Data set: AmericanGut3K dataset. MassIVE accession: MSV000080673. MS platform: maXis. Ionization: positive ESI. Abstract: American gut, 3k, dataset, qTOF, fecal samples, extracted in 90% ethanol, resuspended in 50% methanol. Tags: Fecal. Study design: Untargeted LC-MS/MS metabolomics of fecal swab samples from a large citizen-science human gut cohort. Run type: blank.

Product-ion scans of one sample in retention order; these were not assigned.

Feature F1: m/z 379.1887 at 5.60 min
mz,intensity
89.0558,63
132.0890,44
150.0241,55
154.9285,75
173.1217,69
199.0678,63
214.0280,66
227.2058,66
255.2386,55
266.1399,55
271.1152,50
279.8747,86
323.2383,75
325.3869,61
341.1073,58
358.1181,110
369.0636,75
372.9639,63
376.9112,52
377.2265,66
379.1903,999

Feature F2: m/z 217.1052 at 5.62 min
mz,intensity
134.0154,58
134.8873,70
151.9423,119
157.0452,104
179.0430,67
192.9426,61
193.0005,55
194.1184,146
201.1376,107
201.1646,91
217.1022,999

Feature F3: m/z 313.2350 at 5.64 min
mz,intensity
127.0439,88
163.9979,75
179.9707,77
215.1780,52
223.1312,52
230.1417,70
237.9797,65
257.1348,65
261.9091,65
270.2884,62
270.9342,111
297.1581,54
297.2748,54
311.1176,59
313.2340,999

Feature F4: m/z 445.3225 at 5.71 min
mz,intensity
91.0518,882
158.9875,734
305.9366,470
319.0075,647
339.2184,999
350.0535,676
372.0753,794
400.2352,558
401.0378,470
404.0296,882
431.7321,823
432.7749,764
433.7999,705
443.1891,734
443.2647,647
443.3690,940

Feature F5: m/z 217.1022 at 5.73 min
mz,intensity
133.9289,55
163.5513,84
217.1027,999

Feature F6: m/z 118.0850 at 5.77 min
mz,intensity
76.9311,112
114.4496,103
118.0870,999

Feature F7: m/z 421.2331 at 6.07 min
mz,intensity
146.9823,60
199.1236,91
203.0507,129
215.9452,75
221.0238,79
221.0542,179
227.1909,75
237.0897,57
239.1136,97
283.1602,79
295.1961,88
321.1385,116
322.1283,101
385.1999,94
404.0487,60
410.9156,60
419.1320,53
419.2459,85
421.2350,999

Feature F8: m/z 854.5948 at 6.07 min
mz,intensity
135.1151,397
149.0961,375
235.1346,466
236.0957,375
253.8908,306
368.8935,420
377.0894,386
421.2280,431
456.9611,182
461.2094,318
463.7433,250
524.5176,454
598.9553,318
653.8734,273
678.6398,238
699.0146,193
762.9951,204
792.9025,227
810.0615,284
811.0252,238
851.6074,352
854.5984,999

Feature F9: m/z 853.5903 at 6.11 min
mz,intensity
120.0801,69
146.9876,97
176.1336,77
229.1947,126
246.9193,60
335.1982,77
346.9896,66
349.2565,63
366.0435,86
410.0595,60
421.2309,60
533.4092,83
587.2063,72
605.1863,63
695.9781,57
753.4066,57
762.6127,63
796.1609,72
814.9224,100
833.4650,80
850.0626,57
853.5807,999

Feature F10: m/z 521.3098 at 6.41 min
mz,intensity
104.1061,83
133.0603,60
142.0291,69
145.0639,52
173.8908,74
179.1813,80
184.0743,260
196.1684,103
210.1035,86
214.0780,74
218.8852,69
291.9984,69
339.2203,52
356.2183,74
422.8155,57
444.0307,54
465.2798,57
503.2109,60
518.3658,66
519.2570,77
519.3732,57
521.3126,999

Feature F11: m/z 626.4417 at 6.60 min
mz,intensity
157.1230,87
168.9738,41
186.9612,46
210.9786,54
232.9282,43
245.9412,117
247.9364,48
283.2618,41
287.9425,64
309.9651,48
331.9536,45
393.9635,101
394.9652,75
413.9915,43
476.9838,41
477.9917,41
478.9757,66
541.0085,127
622.0223,54
623.0313,999
623.2377,51
624.0356,239

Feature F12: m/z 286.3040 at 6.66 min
mz,intensity
80.9500,999
111.0870,320
141.0830,680
167.1428,440
190.1633,340
209.1496,520
229.0434,480
240.8666,440
242.1933,520
244.2219,520

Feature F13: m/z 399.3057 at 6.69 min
mz,intensity
91.0547,108
101.0034,78
150.0255,72
208.0628,51
237.1577,90
359.2525,66
361.2277,72
381.2148,48
397.3013,51
399.3052,999

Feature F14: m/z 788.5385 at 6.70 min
mz,intensity
80.9468,120
87.0428,190
109.0683,140
118.0962,94
145.0880,80
184.0753,80
203.1243,94
203.1857,150
261.1474,100
339.1283,117
377.1815,80
377.2110,80
430.7665,114
463.2341,100
501.2402,100
502.2360,104
510.2595,157
540.2755,104
743.8707,97
745.7784,110
752.4220,117
788.5407,999

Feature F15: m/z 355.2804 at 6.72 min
mz,intensity
75.0246,158
93.0199,94
139.0933,114
149.1000,77
159.0148,97
161.1004,111
172.0050,70
175.1111,77
205.9211,84
242.9122,70
279.8932,70
313.2964,218
331.3108,312
332.2995,94
333.2080,80
336.3189,77
339.2754,104
349.3197,74
353.1489,70
353.2564,94
353.2970,181
355.2831,999

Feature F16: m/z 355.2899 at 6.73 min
mz,intensity
77.0058,285
91.0535,779
93.0296,362
97.0464,209
117.0667,340
121.0610,241
127.0950,209
147.0834,516
147.1109,220
177.1621,220
228.9233,384
279.1619,373
295.2767,241
296.1557,296
296.2630,296
313.2811,241
331.2999,999
332.3108,263
339.2529,263
347.8010,252
349.3333,406
353.1797,263

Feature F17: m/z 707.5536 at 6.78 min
mz,intensity
156.0974,85
159.1194,75
163.1489,88
187.0305,82
199.1329,111
251.1371,75
280.2967,199
281.1288,134
298.3148,144
322.3147,121
338.3067,85
340.3307,238
341.3112,98
507.0336,82
534.5218,82
538.3466,95
548.5395,101
551.5599,85
564.5536,166
566.5501,999
567.5604,464
689.5191,95

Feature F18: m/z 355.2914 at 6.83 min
mz,intensity
85.0473,404
99.0630,285
109.1405,226
127.0944,999
131.0841,713
146.0890,357
161.0949,297
217.1980,274
235.1608,250
245.1301,297
272.8653,274
289.1227,285
295.2664,297
296.2094,369
297.0956,285
307.1742,369
313.3075,701
314.2903,916
331.2463,571
331.3052,630
332.3005,416
350.3121,226

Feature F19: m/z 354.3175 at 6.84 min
mz,intensity
163.1032,132
166.0535,176
179.0051,147
183.1300,118
195.2135,235
229.2213,162
277.1602,191
314.2950,301
331.3005,999
332.1873,169
332.3170,198
334.1150,191
341.8873,220
354.3189,705

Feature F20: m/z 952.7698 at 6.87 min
mz,intensity
95.0826,94
255.2357,131
256.2397,109
272.8266,67
282.3139,79
283.2630,999
284.2629,261
284.7281,91
285.6835,62
286.2697,84
312.3002,59
314.2910,57
327.2934,62
340.3569,57
416.3490,76
455.2310,64
469.7249,62
629.4121,57
733.0276,72
928.9633,59
944.5742,96
952.7684,301

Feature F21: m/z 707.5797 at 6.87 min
mz,intensity
120.0784,92
129.0954,65
242.0913,104
267.2687,83
294.9402,65
298.2558,86
298.3069,98
298.3364,62
313.2747,77
322.3091,86
486.0233,86
503.5838,74
548.8544,77
549.5468,128
565.0027,71
566.5524,999
567.5502,226
569.5589,113
574.8323,62
666.9442,89
705.4416,62
707.5763,170

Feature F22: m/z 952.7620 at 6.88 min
mz,intensity
138.0861,61
228.9933,56
255.2325,63
256.2362,44
281.2498,82
283.2646,999
284.2669,176
290.2707,56
327.2295,47
352.1535,45
415.3220,45
435.2273,44
506.7990,54
624.6077,51
634.3367,52
696.5956,44
703.5497,77
750.9053,73
886.9911,49
947.3184,54
950.6608,82
952.7715,389

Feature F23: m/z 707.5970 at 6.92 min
mz,intensity
183.1001,61
185.9865,50
253.9092,59
280.3037,59
298.2723,50
298.3085,59
340.3267,70
359.2500,42
405.2263,55
421.2321,61
444.2561,50
548.5497,232
564.5287,44
565.5118,59
566.5486,999
567.5476,381
568.5516,68
570.6870,42
594.2769,55
679.4569,64
705.4377,42
705.5461,46

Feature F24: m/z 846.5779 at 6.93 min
mz,intensity
87.0442,360
189.0075,67
203.1294,67
225.9613,64
313.2306,64
347.1232,74
420.8970,57
481.2494,74
484.4738,74
512.2960,67
642.9329,57
682.6254,95
690.4632,57
705.4407,60
767.1158,72
805.5570,134
806.5424,64
811.1187,98
818.5290,79
843.5582,83
844.3316,57
846.5783,999

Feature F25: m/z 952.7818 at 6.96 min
mz,intensity
107.0183,270
203.2115,68
221.2177,62
239.2410,125
255.2341,224
256.2350,127
283.2646,999
284.2722,91
311.2892,133
321.2623,62
327.2821,94
339.3291,70
397.1326,75
461.0215,109
547.3720,140
568.9463,62
625.6367,68
742.4587,78
788.3421,65
788.5256,70
921.7732,65
950.9705,86

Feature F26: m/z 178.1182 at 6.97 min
mz,intensity
84.9567,98
91.0393,69
92.0548,107
119.0498,192
131.9532,85
140.9668,91
164.9879,107
178.1216,999

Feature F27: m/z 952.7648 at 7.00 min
mz,intensity
164.9479,59
167.9828,39
181.8299,64
192.9960,35
255.2257,66
283.2641,999
284.2653,133
311.2966,181
344.1390,32
349.0171,47
364.9288,46
415.3299,35
519.3906,49
562.6766,32
564.4857,39
655.9782,38
851.0241,35
863.0754,47
884.8597,33
914.6030,49
920.5087,35
952.7661,252

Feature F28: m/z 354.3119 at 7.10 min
mz,intensity
75.0280,114
77.0045,281
95.0148,179
105.0797,71
111.1208,122
117.0732,102
131.0873,159
168.0399,102
231.0609,88
257.2395,65
294.1428,71
313.2535,85
313.2962,193
314.2963,65
331.2628,88
331.3051,999
332.2963,199
338.3429,349
339.3561,128
349.3180,201
352.2614,74
352.3568,77

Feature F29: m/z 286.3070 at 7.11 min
mz,intensity
80.9380,72
85.0915,123
169.1235,72
187.0320,92
220.9031,68
270.0966,92
284.3328,55
286.3090,999

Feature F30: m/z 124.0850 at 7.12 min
mz,intensity
123.0796,71
123.1204,43
124.0403,149
124.0852,999

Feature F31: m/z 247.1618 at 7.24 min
mz,intensity
124.0658,121
124.0879,999
125.0860,243
148.0482,98
148.0849,61
165.1153,110
167.0772,61
206.1354,92
207.1292,58
212.1456,95
221.1532,78
247.1645,61

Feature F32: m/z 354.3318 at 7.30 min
mz,intensity
75.0274,106
99.0612,67
107.0508,102
113.0598,63
121.0664,117
129.0759,87
131.0881,167
149.0562,63
157.1639,82
164.1201,63
168.1838,59
195.1166,74
256.0306,69
295.0100,111
302.0123,78
313.2862,82
314.2954,91
329.2969,67
331.3007,999
332.3065,260
349.3132,82
350.3130,111

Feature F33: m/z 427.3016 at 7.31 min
mz,intensity
127.0795,76
246.9589,55
271.1665,65
363.2957,67
366.9604,38
381.7059,38
425.2857,55
425.3471,48
427.3046,999

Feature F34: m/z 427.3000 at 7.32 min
mz,intensity
87.0443,62
99.9900,107
153.0501,72
179.0928,56
199.1519,96
269.2278,43
364.7697,72
367.2812,67
412.4028,70
413.2072,64
425.3516,59
425.4377,56
427.3020,999

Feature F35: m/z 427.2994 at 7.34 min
mz,intensity
111.1172,83
128.9594,88
129.0685,74
349.7206,39
357.3689,49
371.2837,52
390.1438,69
425.2850,123
427.3047,999

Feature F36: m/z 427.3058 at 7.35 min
mz,intensity
117.0927,71
165.1257,56
168.0957,62
242.1484,86
293.0241,80
309.2756,77
336.3284,62
362.7505,53
366.7809,80
368.1843,92
425.2110,62
425.2630,95
425.2932,77
427.3026,999

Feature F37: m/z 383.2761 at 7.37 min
mz,intensity
159.1192,61
179.1812,59
256.2538,59
284.1893,43
302.8244,55
364.3623,36
365.2848,34
381.2074,30
381.3437,107
383.2793,999

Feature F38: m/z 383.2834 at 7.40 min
mz,intensity
107.0233,999
144.0932,589
154.1063,743
184.8978,922
282.2816,461
291.0680,615
338.3448,769
347.2789,436
366.3670,589
381.2271,871

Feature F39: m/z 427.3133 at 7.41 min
mz,intensity
117.0836,999
288.9283,793
324.8065,551
365.2654,586
385.3510,586
403.8627,724
425.3735,827

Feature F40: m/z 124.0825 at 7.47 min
mz,intensity
115.9874,110
124.0858,999

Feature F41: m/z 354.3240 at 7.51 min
mz,intensity
75.0266,107
77.0062,90
93.0463,115
95.0151,231
100.0570,84
101.0353,70
107.0565,135
147.0821,79
149.1009,104
161.0942,73
226.1306,70
275.2443,96
296.1628,82
311.1711,79
313.2963,265
328.9745,118
331.3043,999
332.3088,386
338.9490,152
349.2732,124
349.3183,234
354.3206,439

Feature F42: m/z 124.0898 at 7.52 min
mz,intensity
78.0359,43
83.0567,24
106.0280,30
124.0861,999

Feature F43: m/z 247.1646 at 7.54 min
mz,intensity
124.0868,999
193.1234,65
206.1357,70
219.1189,70
231.1364,48
247.1663,281

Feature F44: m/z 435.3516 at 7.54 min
mz,intensity
98.9841,999
99.0429,90
100.9876,87
120.0853,84
138.9921,81
172.9898,57
180.9822,54
183.1770,102
194.9887,75
196.9916,75
237.1560,105
239.1475,108
267.1712,165
297.2104,138
310.2869,54
395.7679,102
433.2601,63
433.3084,63

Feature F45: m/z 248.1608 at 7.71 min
mz,intensity
80.9482,84
124.0869,999
125.0656,65
125.0956,165
148.0881,72
165.1093,62
173.0191,53
189.1068,55
206.1450,105

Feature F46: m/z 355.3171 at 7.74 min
mz,intensity
76.0272,85
77.0070,120
79.0221,75
81.0682,85
117.0517,78
117.0723,124
132.0909,146
133.1002,91
149.0995,101
161.1355,98
176.1552,111
212.1765,78
261.2184,101
311.2666,133
312.2791,88
313.2907,530
331.3021,999
332.3018,166
333.3037,234
340.3492,88
349.3190,114
353.3300,120

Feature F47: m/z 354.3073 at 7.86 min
mz,intensity
77.0072,168
84.0891,104
89.0395,77
95.0168,208
107.0915,90
111.1165,184
117.0764,80
130.1120,97
148.0845,107
184.0760,84
197.1738,70
264.2650,80
287.2364,54
313.2725,67
314.2997,131
319.1519,111
331.0298,74
331.2991,999
331.3885,80
332.2953,211
349.3069,171
352.2144,127

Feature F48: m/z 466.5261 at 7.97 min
mz,intensity
85.0636,693
119.0768,612
121.1003,612
126.0234,408
149.1238,652
161.1323,326
184.8871,612
187.1516,693
190.1678,448
208.0683,999
215.1721,326
217.2021,734
222.0865,632
229.1537,693
241.1931,652
242.2500,693
258.8989,469
260.0956,530
323.2725,326
333.2415,428
399.7982,530
464.2055,387

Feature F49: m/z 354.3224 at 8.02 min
mz,intensity
79.0217,80
95.0178,181
113.0793,145
124.0437,93
131.0891,77
181.1925,83
184.0751,261
234.1866,95
236.2413,157
254.1467,129
265.2683,126
295.2814,85
304.6799,83
313.2952,170
313.7932,83
314.2850,124
315.2961,80
331.3023,999
332.3046,325
333.2975,134
349.3099,111
354.3181,460

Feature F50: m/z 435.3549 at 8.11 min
mz,intensity
85.1025,36
98.9833,999
107.9690,36
116.9944,146
151.0204,40
177.1588,50
180.9836,41
181.1649,41
195.0029,32
210.0231,50
213.0017,41
267.1762,68
281.0984,32
283.2575,50
285.1870,30
351.1814,30
390.8133,32
411.2818,52
433.2967,119

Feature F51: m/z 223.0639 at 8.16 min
mz,intensity
93.0662,453
99.8522,406
135.1164,546
149.1336,999
155.9749,702
156.9821,406
159.9503,937
178.9881,484
191.0289,265
198.9815,531
200.9708,453
205.1942,453
208.0239,390
223.0662,905

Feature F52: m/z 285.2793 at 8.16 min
mz,intensity
85.1035,999
86.0972,500
89.0575,676
139.1096,882
155.1423,941
267.1434,794
279.9124,794

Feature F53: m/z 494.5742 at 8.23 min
mz,intensity
98.9840,999
113.0605,803
167.1083,666
251.0469,529
267.1734,803
269.2505,568
299.1870,548
354.2704,764
435.3682,372
448.9154,588
475.3882,372
478.5406,372
492.3263,588
492.4563,372

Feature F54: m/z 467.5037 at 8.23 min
mz,intensity
87.0451,118
113.1326,123
115.0758,136
135.1172,132
149.1257,104
165.1551,132
176.1149,154
177.1342,123
204.1389,154
214.2206,127
228.2292,204
241.2159,154
242.1749,100
262.1086,209
323.2708,186
384.7528,109
402.7621,104
407.0197,141
407.2436,127
463.4265,109
465.6754,123
467.5023,999

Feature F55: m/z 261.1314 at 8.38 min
mz,intensity
222.1475,75
249.8842,87
258.0045,94
261.1292,999

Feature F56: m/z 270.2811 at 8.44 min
mz,intensity
116.1077,730
234.2232,999

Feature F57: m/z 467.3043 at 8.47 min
mz,intensity
109.0993,359
121.0998,373
126.0218,986
155.0124,306
162.9068,439
167.0512,413
228.2018,306
280.9761,320
285.2637,333
302.1395,386
323.2680,613
324.2703,333
330.1412,306
337.2652,359
341.2828,999
344.1869,306
421.3575,466
422.2090,320
422.3466,359
450.4686,320
460.8757,413
464.5128,320

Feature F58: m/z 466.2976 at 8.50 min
mz,intensity
81.0696,185
98.0578,120
124.0867,120
126.0226,272
147.1164,179
177.1134,228
177.1644,168
178.1971,185
187.1496,125
223.0638,168
243.2559,147
268.1494,163
277.1295,152
283.1505,120
324.2814,120
328.1589,120
337.3979,125
363.2431,130
415.1045,196
463.3256,212
464.5168,125
466.3024,999

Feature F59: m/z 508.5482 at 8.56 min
mz,intensity
99.0829,115
109.0982,60
120.9961,73
121.1030,118
125.1319,89
142.0259,67
157.1211,76
166.1288,86
175.1310,83
177.1163,118
254.2507,60
266.1848,67
268.2651,51
281.3014,83
284.1826,83
300.3146,108
347.3306,102
465.3117,67
467.3223,83
467.5005,64
505.2874,67
508.5491,999

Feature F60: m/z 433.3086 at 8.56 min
mz,intensity
83.0847,34
89.0590,38
98.9840,999
116.9939,138
177.1624,37
180.9749,45
197.0110,53
205.1155,33
211.0870,34
213.0019,54
222.9928,31
229.0020,30
267.1761,81
431.3643,59

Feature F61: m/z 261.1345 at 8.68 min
mz,intensity
119.0879,999
161.0910,969
175.0660,617
193.0995,617
246.0518,705

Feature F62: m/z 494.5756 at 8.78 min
mz,intensity
98.9850,842
157.1201,241
162.9123,409
173.0162,469
175.1472,229
242.2832,253
268.1780,265
310.3133,337
315.1200,265
325.1179,301
328.8167,349
346.8271,265
355.4121,457
375.2329,337
435.3499,999
446.1046,277
461.3809,265
474.2381,289
489.3538,457
491.4494,229

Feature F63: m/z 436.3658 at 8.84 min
mz,intensity
98.9841,999
116.9954,127
133.0888,34
267.1725,83
434.2958,51
